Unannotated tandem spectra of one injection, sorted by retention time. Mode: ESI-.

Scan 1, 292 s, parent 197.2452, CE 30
m/z	RA
90.6494	999
132.0990	947
62.7789	896
58.2497	890
58.3711	868
60.0056	859

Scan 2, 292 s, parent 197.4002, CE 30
m/z	RA
162.0308	999
130.5515	885
96.7264	880
68.8964	835
155.9283	813
84.7440	777

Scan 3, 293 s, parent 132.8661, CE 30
m/z	RA
132.8661	999
88.8124	26
51.5513	25
62.8500	24
61.3898	23
123.4879	22
68.7711	22
78.4943	22
51.0674	21

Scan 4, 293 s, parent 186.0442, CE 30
m/z	RA
186.0440	999
114.0228	277
123.0053	12
95.0357	11

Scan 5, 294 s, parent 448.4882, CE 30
m/z	RA
74.0231	999
404.3150	41

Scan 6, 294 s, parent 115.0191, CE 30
m/z	RA
115.0192	999
112.1555	143
81.0148	134
78.7810	126

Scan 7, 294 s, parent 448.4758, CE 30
m/z	RA
74.0231	999
404.3160	56
386.3056	42

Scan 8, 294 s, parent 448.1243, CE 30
m/z	RA
74.0231	999
404.3157	56

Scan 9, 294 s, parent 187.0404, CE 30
m/z	RA
187.0404	999
115.0191	287
71.0123	23

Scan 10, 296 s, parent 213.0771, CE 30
m/z	RA
213.0770	999
64.9686	124
115.0193	113
149.1148	95
63.9607	45
194.9922	24
147.0994	23
197.9906	17
136.0429	12
204.8161	10

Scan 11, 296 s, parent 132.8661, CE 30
m/z	RA
132.8662	999
129.8035	15
69.4224	14
80.4026	13
71.2502	13
70.9118	13
77.5715	12

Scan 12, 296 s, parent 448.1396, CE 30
m/z	RA
74.0231	999
404.3155	77

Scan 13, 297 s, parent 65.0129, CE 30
m/z	RA
65.0129	999
56.5448	13
52.4009	13

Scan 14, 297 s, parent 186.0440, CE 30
m/z	RA
186.0441	999
114.0228	290
71.0122	18
99.9243	14

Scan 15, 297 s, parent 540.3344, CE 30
m/z	RA
540.3345	999
60.0366	26
237.2808	12
64.0334	11
265.7382	11

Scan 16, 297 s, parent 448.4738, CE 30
m/z	RA
74.0231	999
404.3148	81

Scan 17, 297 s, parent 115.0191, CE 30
m/z	RA
115.0194	999
52.1904	122
103.4437	105
55.6654	104
64.9833	103
58.9404	96

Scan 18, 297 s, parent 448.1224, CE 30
m/z	RA
74.0231	999
404.3144	89

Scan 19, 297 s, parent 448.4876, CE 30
m/z	RA
74.0231	999
404.3155	84

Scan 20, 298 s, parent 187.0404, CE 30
m/z	RA
187.0404	999
115.0191	317
71.0122	20

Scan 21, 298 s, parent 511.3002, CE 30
m/z	RA
61.9868	999
448.3058	233

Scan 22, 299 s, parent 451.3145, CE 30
m/z	RA
451.3140	999
74.0231	225
75.0264	43
76.0274	19
407.3242	12
80.9781	11
318.2696	11
244.1650	10

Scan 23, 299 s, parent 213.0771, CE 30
m/z	RA
213.0770	999
64.9687	116
149.1149	106
115.0191	66
147.0995	44
63.9607	38
194.9912	18
210.0136	10
93.0523	10
59.9431	9

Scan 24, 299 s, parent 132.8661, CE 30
m/z	RA
132.8661	999
76.8383	13
102.6213	10
99.6171	10
60.8292	10

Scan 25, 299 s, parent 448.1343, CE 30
m/z	RA
74.0231	999
404.3154	66

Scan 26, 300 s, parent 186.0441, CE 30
m/z	RA
186.0440	999
114.0227	294
71.0121	15
99.9242	13

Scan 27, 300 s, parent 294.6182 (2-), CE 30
m/z	RA
294.6182	999
360.2201	339
79.9557	261
229.0163	126
149.0596	83
228.3872	21
550.8102	21
132.6556	21
218.9330	20
373.1521	20

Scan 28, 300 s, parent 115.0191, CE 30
m/z	RA
115.0191	999
70.8513	35
65.0893	32
76.7049	30
64.5957	29
101.6429	29

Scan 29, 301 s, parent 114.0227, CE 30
m/z	RA
114.0228	999
73.4676	137
79.0896	135
99.4652	128
67.5769	123
100.3260	118
70.7121	109
84.1452	107
59.3093	105
88.1917	105

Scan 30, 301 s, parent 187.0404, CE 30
m/z	RA
187.0404	999
115.0191	315
71.0120	18
89.0227	13

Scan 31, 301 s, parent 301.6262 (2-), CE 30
m/z	RA
301.6260	999
79.9558	485
360.2192	434
474.8675	46
286.5325	42
157.3263	41
289.1094	39
65.8885	34
73.7950	32

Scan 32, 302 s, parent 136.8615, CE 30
m/z	RA
136.8612	999
113.9156	24
100.0758	22

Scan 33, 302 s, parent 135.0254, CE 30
m/z	RA
115.0190	999
117.9223	192
103.1268	158

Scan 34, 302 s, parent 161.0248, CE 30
m/z	RA
142.9235	999

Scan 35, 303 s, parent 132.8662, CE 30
m/z	RA
132.8662	999
115.0192	10
67.9441	9

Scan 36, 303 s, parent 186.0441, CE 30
m/z	RA
186.0441	999
114.0228	257
99.9242	39

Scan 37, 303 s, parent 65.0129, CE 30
m/z	RA
65.0129	999
55.3446	12

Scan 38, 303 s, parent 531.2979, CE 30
m/z	RA
531.2981	999
59.0326	23
166.1272	20
225.1421	20
59.0356	18

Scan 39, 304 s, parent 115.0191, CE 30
m/z	RA
115.0191	999
65.9651	26
54.4256	25
54.6354	24

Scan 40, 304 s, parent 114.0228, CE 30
m/z	RA
114.0229	999
57.3679	121
60.8577	119

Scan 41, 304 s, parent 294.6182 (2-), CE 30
m/z	RA
294.6182	999
360.2217	323
79.9557	218
229.0165	129
199.4740	46
199.4940	44
149.0599	41
359.8106	25
148.8654	24
166.9383	22

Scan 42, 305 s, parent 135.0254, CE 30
m/z	RA
115.0193	999
61.0772	84
59.0872	84

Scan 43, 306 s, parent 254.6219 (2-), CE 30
m/z	RA
74.0231	999
254.6219	847
435.2188	471
96.9584	462
197.2552	197
436.2208	61

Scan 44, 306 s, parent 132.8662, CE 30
m/z	RA
132.8661	999
115.0188	14
125.0518	12
78.9903	10
52.0419	10

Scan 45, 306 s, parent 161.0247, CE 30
m/z	RA
142.9238	999
132.4709	459
152.0375	451
150.5009	414
144.7548	387

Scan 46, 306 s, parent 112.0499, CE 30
m/z	RA
112.0499	999
100.9635	13
57.8076	13
79.5567	12
62.5592	11
56.8956	11
57.7173	11
59.5815	10

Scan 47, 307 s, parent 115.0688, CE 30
m/z	RA
115.0688	999
72.5976	23
58.6099	21
61.1290	20

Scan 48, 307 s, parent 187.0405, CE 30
m/z	RA
187.0404	999
115.0191	310
71.0123	21

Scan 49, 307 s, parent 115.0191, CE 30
m/z	RA
115.0192	999
61.3119	27
68.4500	25

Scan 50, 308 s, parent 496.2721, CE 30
m/z	RA
496.2721	999
396.9331	8
217.1535	8
402.0650	8
59.9646	8
387.0166	8
121.0847	7
221.9048	7

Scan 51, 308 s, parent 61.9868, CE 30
m/z	RA
61.9868	999

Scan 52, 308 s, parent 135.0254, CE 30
m/z	RA
115.0192	999
84.9111	73

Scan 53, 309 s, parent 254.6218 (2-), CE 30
m/z	RA
74.0231	999
254.6217	899
435.2196	497
96.9584	468
436.2220	56

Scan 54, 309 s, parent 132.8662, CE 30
m/z	RA
132.8662	999
115.0196	23
51.7568	14

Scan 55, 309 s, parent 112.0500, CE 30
m/z	RA
112.0499	999
69.0078	8
102.9448	7

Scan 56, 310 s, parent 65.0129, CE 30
m/z	RA
65.0129	999
64.0051	21

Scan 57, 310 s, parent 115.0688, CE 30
m/z	RA
115.0688	999
103.7654	19
72.7456	19
91.4344	18

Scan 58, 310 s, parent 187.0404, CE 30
m/z	RA
187.0403	999
115.0191	292
71.0121	18

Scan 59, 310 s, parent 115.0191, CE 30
m/z	RA
115.0191	999
58.0630	20

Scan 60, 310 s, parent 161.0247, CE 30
m/z	RA
142.9231	999
126.6734	239

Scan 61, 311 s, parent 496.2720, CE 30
m/z	RA
496.2719	999
124.0639	12
124.0754	8

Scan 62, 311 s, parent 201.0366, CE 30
m/z	RA
89.0228	999

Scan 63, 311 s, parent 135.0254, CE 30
m/z	RA
115.0190	999
53.7246	120

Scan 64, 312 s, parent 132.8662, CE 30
m/z	RA
132.8662	999
115.0192	21
82.9326	9
76.0209	8

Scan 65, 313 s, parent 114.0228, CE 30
m/z	RA
114.0227	999
55.6654	101
71.0042	98
75.1024	98

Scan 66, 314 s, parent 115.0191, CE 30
m/z	RA
115.0192	999
53.9211	27
104.9767	26
58.9261	25

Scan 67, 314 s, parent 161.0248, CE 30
m/z	RA
142.9232	999
136.5461	279

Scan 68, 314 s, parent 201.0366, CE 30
m/z	RA
89.0228	999
115.0135	67
201.0386	45

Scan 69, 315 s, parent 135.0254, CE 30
m/z	RA
115.0194	999
82.1249	117
123.5986	112

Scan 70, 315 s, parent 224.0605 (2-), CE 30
m/z	RA
224.0605	999
96.9585	794
351.1620	284

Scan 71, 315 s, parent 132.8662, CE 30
m/z	RA
132.8662	999
115.0195	11
59.9665	7
63.9452	7

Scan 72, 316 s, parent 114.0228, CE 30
m/z	RA
114.0229	999
96.6546	116
110.8428	115
104.3004	114
103.3885	113
98.5477	105
87.7583	102
59.8614	99
51.5908	99
54.1380	95

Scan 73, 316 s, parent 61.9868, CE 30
m/z	RA
61.9868	999
51.9421	6

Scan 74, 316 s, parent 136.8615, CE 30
m/z	RA
136.8611	999
95.1121	25
54.9931	22
134.0101	22

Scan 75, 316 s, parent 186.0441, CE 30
m/z	RA
186.0442	999
114.0228	325
99.9245	85
71.0122	16
173.9614	15

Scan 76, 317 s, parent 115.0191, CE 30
m/z	RA
115.0191	999
99.0513	30
103.3483	29
50.6911	27
57.3952	27
80.8172	26

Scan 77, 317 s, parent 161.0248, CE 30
m/z	RA
142.9236	999
151.3371	235

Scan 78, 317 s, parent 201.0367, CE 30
m/z	RA
89.0228	999

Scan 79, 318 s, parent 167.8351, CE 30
m/z	RA
132.8661	999
167.8350	222

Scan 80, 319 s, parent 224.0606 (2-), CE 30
m/z	RA
224.0604	999
96.9586	657
351.1624	204
334.8614	45
111.9178	39
63.2482	36
270.4039	33
91.7874	31

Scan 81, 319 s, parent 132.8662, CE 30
m/z	RA
132.8661	999
101.9624	11
93.0354	9

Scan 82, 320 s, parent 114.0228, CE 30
m/z	RA
114.0230	999
51.9311	226
60.5615	225
61.6016	194
51.7761	187
65.1681	183
100.5613	179

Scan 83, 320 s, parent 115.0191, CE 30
m/z	RA
115.0192	999
67.0748	36
56.3099	34
54.1731	34

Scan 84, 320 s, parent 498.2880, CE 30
m/z	RA
498.2874	999
124.0055	6

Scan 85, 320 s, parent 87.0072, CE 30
m/z	RA
87.0071	999
61.1564	556
60.0079	492
84.0283	411

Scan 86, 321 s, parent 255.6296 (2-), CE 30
m/z	RA
255.6295	999
74.0231	676
437.2347	389
197.2376	200
96.9586	123
219.8441	45
304.2012	36
438.2405	34
198.2215	32
207.7570	31

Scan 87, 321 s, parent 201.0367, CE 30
m/z	RA
89.0228	999

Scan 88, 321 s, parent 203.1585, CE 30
m/z	RA
169.0720	999
52.5621	877
51.6124	836

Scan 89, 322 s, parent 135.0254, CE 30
m/z	RA
115.0191	999

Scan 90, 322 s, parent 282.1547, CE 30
m/z	RA
89.0228	999

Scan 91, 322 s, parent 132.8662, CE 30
m/z	RA
132.8662	999
115.0189	14
90.1947	12
51.2351	10

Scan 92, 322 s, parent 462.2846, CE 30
m/z	RA
462.2848	999
74.0231	382
390.2987	41
418.2990	31
151.9149	29
349.8471	29
111.0530	25
280.1047	24

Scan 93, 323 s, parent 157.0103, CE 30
m/z	RA
89.0228	999
100.9241	54

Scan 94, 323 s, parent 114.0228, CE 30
m/z	RA
114.0230	999
90.0664	170
94.1314	161
74.7960	158

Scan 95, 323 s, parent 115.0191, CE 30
m/z	RA
115.0192	999
91.6454	39
81.9116	35
85.4376	31
52.1303	29

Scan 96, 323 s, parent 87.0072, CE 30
m/z	RA
87.0070	999
78.6981	138
54.6451	133
51.5829	124
58.8525	123

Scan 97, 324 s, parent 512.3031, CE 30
m/z	RA
512.3055	999
432.3108	87
56.9220	37
74.0231	30
96.9587	20
128.0725	13
56.9254	10
128.0841	5

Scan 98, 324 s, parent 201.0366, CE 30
m/z	RA
89.0228	999

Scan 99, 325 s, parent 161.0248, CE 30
m/z	RA
142.9236	999
141.4338	221

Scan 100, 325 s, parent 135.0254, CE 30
m/z	RA
115.0191	999
59.0084	134

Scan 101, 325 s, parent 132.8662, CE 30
m/z	RA
132.8662	999
115.0188	13

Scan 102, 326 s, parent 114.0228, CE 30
m/z	RA
114.0226	999
73.9871	130
56.9058	128
75.9562	119

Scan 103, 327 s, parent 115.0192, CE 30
m/z	RA
115.0191	999
61.4769	31
51.1814	31
76.9502	27

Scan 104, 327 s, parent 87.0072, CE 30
m/z	RA
87.0072	999
65.0974	216
60.0755	199
84.9669	196
75.9257	191
51.0430	189
84.8976	183
69.0799	178
76.8951	174
73.9566	174

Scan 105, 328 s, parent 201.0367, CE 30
m/z	RA
89.0228	999

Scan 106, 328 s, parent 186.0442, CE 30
m/z	RA
186.0441	999
114.0228	285
99.9241	166
173.9621	46

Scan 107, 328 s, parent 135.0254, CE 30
m/z	RA
115.0191	999
64.8873	188
111.8901	174
107.1018	167
58.9763	158

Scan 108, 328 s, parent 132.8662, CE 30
m/z	RA
132.8661	999

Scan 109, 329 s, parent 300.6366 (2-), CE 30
m/z	RA
300.6365	999
540.2212	20
96.9582	19
403.0798	17
329.6219	16
413.2634	16
528.4724	16
205.2348	16
110.0487	15
110.0336	15

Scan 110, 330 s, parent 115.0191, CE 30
m/z	RA
115.0191	999
86.8681	99
63.1245	99
64.1693	95

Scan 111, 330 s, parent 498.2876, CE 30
m/z	RA
498.2875	999
498.4582	8
498.1106	7
498.4224	7

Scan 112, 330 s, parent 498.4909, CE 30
m/z	RA
55.3645	999
55.3679	351

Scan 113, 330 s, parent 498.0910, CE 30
m/z	RA
55.3646	999
124.5683	286
55.3680	286

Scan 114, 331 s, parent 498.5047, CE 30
m/z	RA
55.3646	999
55.3680	298
124.5683	284

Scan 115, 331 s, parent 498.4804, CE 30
m/z	RA
498.2876	999
498.4601	10
498.4236	7
498.0645	6

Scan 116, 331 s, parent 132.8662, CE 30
m/z	RA
132.8662	999
96.4234	19
86.4613	17
118.6366	17
92.6307	16
54.3624	15

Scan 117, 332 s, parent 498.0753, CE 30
m/z	RA
55.3645	999
55.3679	368
124.5681	295

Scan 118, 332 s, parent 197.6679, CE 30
m/z	RA
103.0625	999
88.3574	935
91.0218	905
85.5161	891
102.4834	847

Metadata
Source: Homo sapiens
Mass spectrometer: Thermo Q Exactive Plus Orbitrap
Run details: material: jejunum lumen supernatant; method: HILIC, negative mode; time: time point 17; factor: Time point 17
Data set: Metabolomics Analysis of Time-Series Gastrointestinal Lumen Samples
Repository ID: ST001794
